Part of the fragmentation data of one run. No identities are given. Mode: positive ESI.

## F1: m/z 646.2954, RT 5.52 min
- 554.2493 (100)
- 555.2484 (27)
- 572.2562 (13)
- 556.2509 (8)
- 536.2392 (7)
- 646.2913 (6)
- 573.2579 (4)
- 500.2173 (4)
- 553.2391 (3)
- 519.2254 (3)
- 537.2383 (3)

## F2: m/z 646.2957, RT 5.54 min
- 554.2460 (100)
- 555.2484 (25)
- 556.2474 (12)
- 500.2117 (11)
- 572.2518 (10)
- 536.2322 (8)
- 518.2303 (8)
- 554.1792 (6)
- 573.2638 (5)
- 537.2391 (4)
- 646.2906 (3)

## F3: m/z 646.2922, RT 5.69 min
- 554.2459 (100)
- 555.2495 (34)
- 536.2330 (11)
- 572.2639 (10)
- 556.2457 (9)
- 646.2913 (8)
- 518.2228 (5)
- 500.2163 (4)
- 537.2373 (3)

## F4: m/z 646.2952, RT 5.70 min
- 554.2456 (100)
- 555.2487 (32)
- 572.2546 (14)
- 556.2451 (13)
- 536.2338 (7)
- 646.2949 (6)
- 518.2270 (5)
- 500.2205 (5)

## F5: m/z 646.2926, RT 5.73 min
- 554.2470 (100)
- 555.2515 (28)
- 572.2576 (11)
- 536.2368 (8)
- 500.2114 (6)
- 556.2443 (6)
- 573.2597 (5)

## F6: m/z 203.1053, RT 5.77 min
- 203.1063 (100)
- 178.9674 (21)
- 114.0067 (16)
- 184.0754 (15)
- 145.0539 (15)
- 121.0333 (13)
- 150.0853 (13)
- 109.0671 (12)
- 149.0084 (10)
- 167.0419 (10)
- 177.9583 (10)
- 108.0425 (7)

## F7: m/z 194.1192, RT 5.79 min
- 194.1158 (100)
- 161.0517 (19)
- 112.0292 (18)
- 138.0609 (17)
- 178.1000 (17)
- 131.0018 (15)
- 116.0664 (14)
- 166.0541 (14)
- 152.0623 (11)
- 134.9753 (10)
- 135.0391 (10)
- 152.9811 (10)
- 167.0294 (8)
- 177.0081 (8)

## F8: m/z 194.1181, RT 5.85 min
- 194.1161 (100)
- 150.9556 (17)
- 112.0316 (13)
- 135.0444 (13)
- 147.0310 (13)
- 149.0181 (11)
- 121.0330 (11)
- 157.0325 (11)
- 124.0767 (10)
- 110.0566 (10)
- 148.9947 (9)
- 185.1058 (9)
- 164.9823 (9)
- 107.0825 (8)

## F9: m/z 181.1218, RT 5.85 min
- 181.1211 (100)
- 162.0924 (16)
- 141.9569 (13)
- 163.1030 (12)
- 90.0952 (11)
- 97.9681 (10)
- 112.0743 (10)
- 85.0612 (10)
- 121.1004 (8)
- 138.0751 (7)
- 152.0653 (7)
- 165.1262 (7)
- 112.9904 (6)

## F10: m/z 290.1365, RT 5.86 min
- 290.1396 (100)
- 201.0056 (14)
- 229.1082 (12)
- 105.0282 (11)
- 273.1801 (11)
- 154.0752 (10)
- 158.0595 (10)
- 288.2358 (9)
- 179.0320 (9)
- 182.0964 (9)
- 197.9684 (9)
- 227.1837 (9)
- 261.0021 (9)
- 288.1205 (9)

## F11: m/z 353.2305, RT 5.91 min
- 353.2339 (100)
- 351.1808 (13)
- 149.0187 (12)
- 223.0488 (12)
- 261.2065 (10)
- 193.0828 (9)
- 148.1135 (8)
- 159.0845 (8)
- 214.1618 (7)
- 351.2153 (7)
- 83.0877 (7)
- 131.0883 (7)
- 243.1410 (7)
- 222.1111 (7)

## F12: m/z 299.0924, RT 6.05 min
- 299.0892 (100)
- 297.2416 (11)
- 256.0784 (8)
- 175.0412 (8)
- 284.0783 (8)
- 241.1306 (7)
- 172.0283 (6)
- 186.1499 (6)
- 206.0217 (5)
- 163.0338 (5)
- 171.0773 (5)
- 164.0453 (5)
- 181.0857 (5)
- 231.1074 (5)

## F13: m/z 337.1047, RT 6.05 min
- 337.1068 (100)
- 199.0664 (12)
- 263.0072 (11)
- 264.1517 (11)
- 318.2155 (11)
- 223.0422 (10)
- 77.0395 (10)
- 151.0636 (9)
- 165.0738 (9)
- 191.0755 (9)
- 189.0678 (9)
- 267.0522 (9)
- 232.1234 (8)
- 153.0910 (8)

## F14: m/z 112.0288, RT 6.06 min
- 112.0288 (100)
- 93.0193 (34)
- 99.0199 (9)
- 102.0240 (6)
- 90.0186 (5)

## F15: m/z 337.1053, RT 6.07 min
- 337.1074 (100)
- 263.0054 (15)
- 335.2214 (13)
- 264.1290 (10)
- 138.0933 (9)
- 107.0745 (9)
- 263.0886 (9)
- 265.1601 (9)
- 166.1196 (8)
- 173.0297 (8)
- 118.0720 (8)
- 204.0936 (8)
- 215.1776 (7)
- 274.1351 (7)

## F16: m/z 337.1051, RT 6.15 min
- 337.1031 (100)
- 139.9865 (12)
- 177.1340 (11)
- 248.0491 (11)
- 335.1159 (11)
- 199.9933 (10)
- 238.1122 (10)
- 125.0920 (9)
- 191.1041 (9)
- 325.1789 (9)
- 262.9714 (7)
- 319.2758 (7)
- 321.2397 (7)
- 247.1388 (6)

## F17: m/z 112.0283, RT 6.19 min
- 112.0279 (100)
- 84.0140 (28)
- 93.0221 (15)
- 99.0280 (14)
- 97.0108 (11)
- 99.0150 (11)
- 106.0094 (9)
- 97.0282 (8)
- 75.0432 (7)
- 90.9052 (6)

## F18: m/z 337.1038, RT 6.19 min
- 337.1061 (100)
- 117.0727 (21)
- 218.0713 (17)
- 317.2063 (16)
- 273.2304 (13)
- 261.0641 (12)
- 127.0586 (12)
- 175.1086 (11)
- 289.1294 (11)
- 307.1045 (11)
- 335.1848 (10)
- 131.0015 (10)
- 173.0124 (10)
- 131.0789 (9)

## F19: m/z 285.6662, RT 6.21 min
- 233.1310 (100)
- 224.1243 (73)
- 215.1223 (66)
- 260.1443 (44)
- 263.1625 (36)
- 272.1531 (30)
- 85.0628 (18)
- 189.0836 (18)
- 196.0911 (18)
- 200.1138 (18)
- 95.0882 (17)
- 229.0915 (16)
- 204.0990 (16)
- 272.1039 (16)

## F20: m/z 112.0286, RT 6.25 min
- 112.0269 (100)
- 99.0200 (41)
- 93.0183 (40)
- 84.0142 (26)
- 84.0683 (19)
- 98.0070 (16)
- 88.0234 (14)
- 102.0258 (13)
- 106.0247 (9)

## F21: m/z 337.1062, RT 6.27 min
- 337.1015 (100)
- 277.1203 (14)
- 316.1750 (13)
- 168.1316 (12)
- 293.0609 (12)
- 218.0495 (11)
- 306.1479 (11)
- 149.0092 (10)
- 189.1685 (10)
- 99.0439 (10)
- 282.0133 (10)
- 290.1049 (10)
- 295.1342 (9)
- 285.1859 (9)

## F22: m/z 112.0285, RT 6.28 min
- 112.0290 (100)
- 93.0212 (77)
- 109.0170 (11)
- 83.0121 (9)
- 99.0202 (9)
- 106.0291 (9)
- 106.9625 (6)

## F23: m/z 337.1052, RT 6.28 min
- 337.1066 (100)
- 131.0876 (16)
- 201.1469 (15)
- 169.0146 (14)
- 335.2180 (13)
- 219.0508 (13)
- 166.0866 (12)
- 211.0475 (12)
- 153.1070 (11)
- 290.1660 (11)
- 277.0969 (11)
- 293.0620 (11)
- 111.1196 (10)
- 323.1506 (10)

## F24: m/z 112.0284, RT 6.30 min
- 112.0278 (100)
- 93.0206 (59)
- 99.0217 (22)
- 84.0143 (19)
- 97.0128 (18)
- 103.0246 (9)
- 97.0268 (9)
- 108.0233 (7)
- 99.0059 (7)
- 104.0099 (6)
- 88.0225 (5)
- 102.0207 (3)

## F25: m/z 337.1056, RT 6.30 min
- 337.1053 (100)
- 317.1765 (12)
- 189.0368 (11)
- 290.0265 (11)
- 184.0226 (11)
- 208.0002 (11)
- 335.2186 (10)
- 172.0862 (10)
- 314.1609 (10)
- 178.0151 (9)
- 144.0395 (9)
- 157.0987 (8)
- 186.0790 (8)
- 125.0604 (8)

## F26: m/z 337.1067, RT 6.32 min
- 337.1070 (100)
- 111.0807 (18)
- 247.1744 (17)
- 144.0480 (15)
- 151.0039 (13)
- 235.1714 (13)
- 266.9945 (13)
- 79.0543 (12)
- 264.9978 (12)
- 282.1895 (12)
- 286.0202 (12)
- 335.1321 (12)
- 165.0386 (12)
- 275.2043 (11)

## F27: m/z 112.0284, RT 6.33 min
- 112.0295 (100)
- 99.0209 (33)
- 84.0164 (21)
- 93.0114 (11)
- 108.0255 (7)
- 106.0135 (6)
- 106.0278 (6)
- 103.0226 (6)
- 97.0088 (6)
- 88.0228 (5)
- 95.0150 (3)

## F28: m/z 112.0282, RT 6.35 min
- 112.0280 (100)
- 93.0208 (45)
- 82.9751 (11)
- 84.0167 (11)
- 99.0193 (10)
- 90.0162 (7)
- 98.8587 (7)
- 83.0496 (7)
- 88.9522 (6)
- 102.0224 (5)
- 75.0416 (5)
- 104.9742 (4)

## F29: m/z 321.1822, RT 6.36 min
- 321.1818 (100)
- 275.1728 (39)
- 303.1759 (26)
- 162.0880 (25)
- 176.1069 (20)
- 148.1177 (18)
- 107.0476 (12)
- 248.9790 (12)
- 140.1411 (12)
- 190.9589 (12)
- 137.0941 (11)
- 155.9994 (11)
- 226.9345 (11)
- 167.0439 (11)

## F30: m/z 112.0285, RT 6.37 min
- 112.0284 (100)
- 93.0196 (56)
- 84.0150 (12)
- 88.0023 (8)
- 90.0169 (8)
- 75.0112 (7)
- 99.0446 (7)
- 108.0040 (7)
- 99.0201 (6)
- 98.9730 (5)
- 102.0089 (5)
- 92.9698 (5)
- 90.9442 (4)
- 94.0236 (4)

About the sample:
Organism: Mus musculus
Mass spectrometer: maXis
Material: liver
Treatment: saline, Streptococcus
Title: CalTech murine model autism study 2nd set
Tags: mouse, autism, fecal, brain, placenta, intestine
